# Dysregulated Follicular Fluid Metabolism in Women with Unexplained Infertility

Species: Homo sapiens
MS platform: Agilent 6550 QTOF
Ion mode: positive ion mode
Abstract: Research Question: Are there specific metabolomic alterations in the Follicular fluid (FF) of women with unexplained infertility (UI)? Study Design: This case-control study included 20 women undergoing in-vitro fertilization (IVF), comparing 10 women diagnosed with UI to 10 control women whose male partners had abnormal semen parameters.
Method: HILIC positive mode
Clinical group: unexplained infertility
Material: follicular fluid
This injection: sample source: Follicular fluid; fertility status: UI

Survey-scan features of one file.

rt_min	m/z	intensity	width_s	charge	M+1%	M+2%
10.25	322.8507	9.1e2	65	-	-	-
10.31	420.8116	2.6e3	184	-	-	-
10.31	420.3151	1.3e3	117	-	-	-
10.31	780.6800	1.2e3	112	-	-	-
10.31	878.6547	1.1e3	121	-	-	-
10.31	149.0647	8.7e2	16	-	-	-
10.31	474.9727	7.4e2	16	-	-	-
10.38	742.7322	2.4e3	165	-	-	-
10.38	600.7893	2.2e3	238	-	-	-
10.38	660.7235	1.6e3	121	-	-	-
10.38	360.1972	1.4e3	19	-	-	-
10.38	562.7498	1.3e3	148	-	-	-
10.38	308.0878	1.0e3	81	-	-	-
10.38	118.9964	9.3e2	48	-	-	-
10.38	640.5303	7.3e2	27	-	-	-
10.44	262.9043	9.2e3	203	-	-	-
10.44	402.2087	6.0e3	20	-	-	-
10.44	137.0075	3.5e3	106	-	-	-
10.44	316.1727	2.4e3	19	-	-	-
10.44	302.1565	2.4e3	32	-	-	-
10.44	720.7429	1.7e3	146	-	-	-
10.44	403.2065	1.5e3	20	-	-	-
10.44	193.0096	1.3e3	81	-	-	-
10.44	282.8410	9.4e2	20	-	-	-
10.44	339.3418	8.5e2	35	-	-	-
10.52	193.0515	4.6e3	164	-	-	-
10.52	360.8683	3.0e3	159	-	-	-
10.52	638.7422	2.5e3	184	-	-	-
10.52	103.0194	2.5e3	178	-	-	-
10.52	274.8275	1.4e3	170	-	-	-
10.52	143.0509	1.4e3	59	-	-	-
10.52	252.9285	1.2e3	73	-	-	-
10.52	158.9492	1.2e3	48	-	-	-
10.52	206.1150	1.1e3	27	-	-	-
10.52	976.6295	1.0e3	73	-	-	-
10.58	142.9464	9.2e3	177	-	-	-
10.58	237.0251	6.2e3	170	-	-	-
10.58	187.0762	3.5e3	186	-	-	-
10.58	194.9710	3.3e3	269	-	-	-
10.58	480.8270	3.2e3	447	-	-	-
10.58	200.0722	2.6e3	167	-	-	-
10.58	758.6989	1.9e3	187	-	-	-
10.58	113.0037	1.9e3	177	-	-	-
10.58	856.6741	1.5e3	123	-	-	-
10.58	300.8557	1.3e3	174	-	-	-
10.58	133.0589	9.5e2	48	-	-	-
10.58	676.6920	8.1e2	40	-	-	-
10.64	398.8290	5.0e3	190	-	-	-
10.64	179.0555	4.8e3	90	-	-	-
10.64	120.0110	2.0e3	173	-	-	-
10.64	278.8721	1.8e3	174	-	-	-
10.64	636.2895	1.8e3	16	-	-	-
10.64	189.0569	1.6e3	62	-	-	-
10.64	318.9005	1.5e3	123	-	-	-
10.64	315.0267	1.3e3	40	-	-	-
10.64	257.0224	1.2e3	19	-	-	-
10.64	654.7088	1.1e3	116	-	-	-
10.72	133.0297	7.3e3	189	-	-	-
10.72	147.0457	6.6e3	177	-	-	-
10.72	328.1360	5.5e3	24	-	-	-
10.72	171.0459	3.4e3	170	-	-	-
10.72	518.7847	3.3e3	225	-	-	-
10.72	153.0395	2.6e3	24	-	-	-
10.72	236.9260	1.9e3	65	-	-	-
10.72	336.8273	1.9e3	151	-	-	-
10.72	216.8693	1.6e3	134	-	-	-
10.72	276.9695	1.5e3	168	-	-	-
10.72	104.9990	1.5e3	165	-	-	-
10.72	260.8584	1.5e3	128	-	-	-
10.72	255.0325	1.4e3	164	-	-	-
10.72	178.9935	1.4e3	184	-	-	-
10.72	713.0605	1.1e3	28	-	-	-
10.72	347.0942	8.8e2	27	-	-	-
10.78	163.0408	5.5e3	182	-	-	-
10.78	115.0195	3.0e3	109	-	-	-
10.78	145.0297	3.0e3	177	-	-	-
10.78	367.0922	2.4e3	36	-	-	-
10.78	213.1200	2.0e3	27	-	-	-
10.78	152.0428	1.5e3	33	-	-	-
10.78	238.0264	1.1e3	61	-	-	-
10.78	182.0816	8.9e2	24	-	-	-
10.84	128.0690	9.0e3	25	-	-	-
10.84	496.8024	6.1e3	216	-	-	-
10.84	127.0847	4.9e3	25	-	-	-
10.84	114.0539	4.3e3	32	-	-	-
10.84	157.0724	3.4e3	15	-	-	-
10.84	736.7159	2.8e3	216	-	-	-
10.84	132.9929	1.4e3	165	-	-	-
10.84	155.0794	1.4e3	249	-	-	-
10.84	194.8873	1.0e3	56	-	-	-
10.84	273.0879	1.0e3	40	-	-	-
10.84	120.9940	8.7e2	27	-	-	-
10.92	136.0108	6.7e3	173	-	-	-
10.92	384.1187	4.8e3	40	1	21	-
10.92	141.0350	3.4e3	173	-	-	-
10.92	191.0125	2.9e3	182	-	-	-
10.92	323.1037	2.2e3	40	-	-	-
10.92	129.0349	2.1e3	90	-	-	-
10.92	314.9282	1.9e3	185	-	-	-
10.92	406.1017	1.1e3	36	-	-	-
10.97	151.0406	9.1e3	185	-	-	-
10.97	320.0320	8.6e3	11	-	-	-
10.97	119.0145	7.2e3	185	-	-	-
10.97	173.0612	6.6e3	170	-	-	-
10.97	304.1728	5.7e3	24	-	-	-
10.97	138.0262	4.6e3	164	-	-	-
10.97	144.0636	3.9e3	53	-	-	-
10.97	482.2194	3.8e3	21	-	-	-
10.97	219.0995	3.0e3	81	-	-	-
10.97	310.1459	2.9e3	61	-	-	-
10.97	175.0395	2.0e3	217	-	-	-
10.97	161.0246	2.0e3	118	-	-	-
10.97	139.0232	1.8e3	173	-	-	-
10.97	339.1919	1.6e3	106	-	-	-
10.97	203.0805	1.5e3	76	-	-	-
10.97	101.0039	1.4e3	77	-	-	-
10.97	165.0555	1.4e3	181	-	-	-
10.97	316.9038	1.3e3	53	-	-	-
11.05	172.0586	5.1e3	36	-	-	-
11.05	324.1083	1.9e3	25	-	-	-
11.05	358.8330	1.1e3	65	-	-	-
11.11	376.8451	6.3e3	291	-	-	-
11.11	256.8871	3.5e3	239	-	-	-
11.11	205.0863	3.1e3	181	-	-	-
11.11	253.0132	2.4e3	237	-	-	-
11.18	616.7598	3.7e3	214	-	-	-
11.18	132.9712	3.2e3	143	-	-	-
11.18	162.0689	2.1e3	30	-	-	-
11.18	594.7749	1.9e3	180	-	-	-
11.18	134.9682	1.6e3	117	-	-	-
11.18	714.7301	1.5e3	198	-	-	-
11.18	632.7283	1.4e3	168	-	-	-
11.18	534.7519	1.4e3	139	-	-	-
11.24	312.1084	4.0e3	21	-	-	-
11.24	157.0948	2.2e3	479	-	-	-
11.24	490.7879	1.2e3	128	-	-	-
11.24	145.0960	1.1e3	57	-	-	-
11.33	157.0776	3.1e3	86	-	-	-
11.33	585.2649	2.5e3	59	-	-	-
11.33	454.1194	2.3e3	20	-	-	-
11.33	184.0591	1.9e3	21	-	-	-
11.33	316.1732	1.8e3	20	-	-	-
11.33	288.1420	1.5e3	17	-	-	-
11.33	327.0505	1.4e3	57	-	-	-
11.33	314.0364	1.3e3	134	-	-	-
11.33	312.1619	1.2e3	28	-	-	-
11.33	335.1028	1.2e3	60	-	-	-
11.33	257.0926	1.1e3	34	-	-	-
11.33	211.0698	1.1e3	22	-	-	-
11.38	291.1316	3.7e3	65	-	-	-
11.38	246.0780	3.4e3	207	-	-	-
11.38	347.1392	1.8e3	46	-	-	-
11.38	512.7720	1.6e3	150	-	-	-
11.38	451.2497	1.4e3	29	-	-	-
11.38	267.1339	1.3e3	58	-	-	-
11.38	361.1542	1.3e3	168	-	-	-
11.38	438.2671	1.3e3	51	-	-	-
11.38	229.0966	1.3e3	219	-	-	-
11.38	153.0203	1.3e3	26	-	-	-
11.38	202.2256	1.2e3	41	-	-	-
11.38	287.1035	1.2e3	159	-	-	-
11.38	218.0501	1.2e3	42	-	-	-
11.38	168.0734	1.2e3	63	-	-	-
11.38	455.2642	1.1e3	34	-	-	-
11.46	234.0941	8.8e3	20	-	-	-
11.46	132.0642	6.2e3	26	-	-	-
11.46	216.0849	4.2e3	17	-	-	-
11.46	254.1035	3.9e3	58	-	-	-
11.46	440.2472	3.8e3	82	-	-	-
11.46	310.1337	3.5e3	25	-	-	-
11.46	176.1005	2.9e3	223	-	-	-
11.46	241.1262	2.5e3	415	-	-	-
11.46	232.1161	2.3e3	30	-	-	-
11.46	367.2030	1.7e3	28	-	-	-
11.46	265.0010	1.5e3	17	-	-	-
11.46	436.2533	1.5e3	62	-	-	-
11.46	572.7932	1.4e3	182	-	-	-
11.46	325.1842	1.4e3	34	-	-	-
11.46	269.1530	1.4e3	43	-	-	-
11.46	596.3371	1.2e3	30	-	-	-
11.46	107.0485	1.2e3	225	-	-	-
11.46	292.0819	1.1e3	39	-	-	-
11.46	202.1067	1.0e3	46	-	-	-
11.52	144.9802	8.0e3	86	-	-	-
11.52	302.1565	6.5e3	25	-	-	-
11.52	103.9541	4.7e3	106	-	-	-
11.52	303.0651	4.6e3	57	-	-	-
11.52	146.9783	3.8e3	89	-	-	-
11.52	152.0698	2.5e3	480	-	-	-
11.52	155.0453	2.1e3	113	-	-	-
11.52	152.0495	1.8e3	54	-	-	-
11.52	508.2389	1.4e3	26	-	-	-
11.52	142.0935	1.4e3	52	-	-	-
11.52	141.0637	1.4e3	134	-	-	-
11.52	418.1630	1.3e3	37	-	-	-
11.52	563.2810	1.2e3	17	-	-	-
11.52	378.1670	1.2e3	60	-	-	-
11.52	579.3126	1.2e3	47	-	-	-
11.52	319.1637	1.1e3	82	-	-	-
11.52	582.3209	1.1e3	47	-	-	-
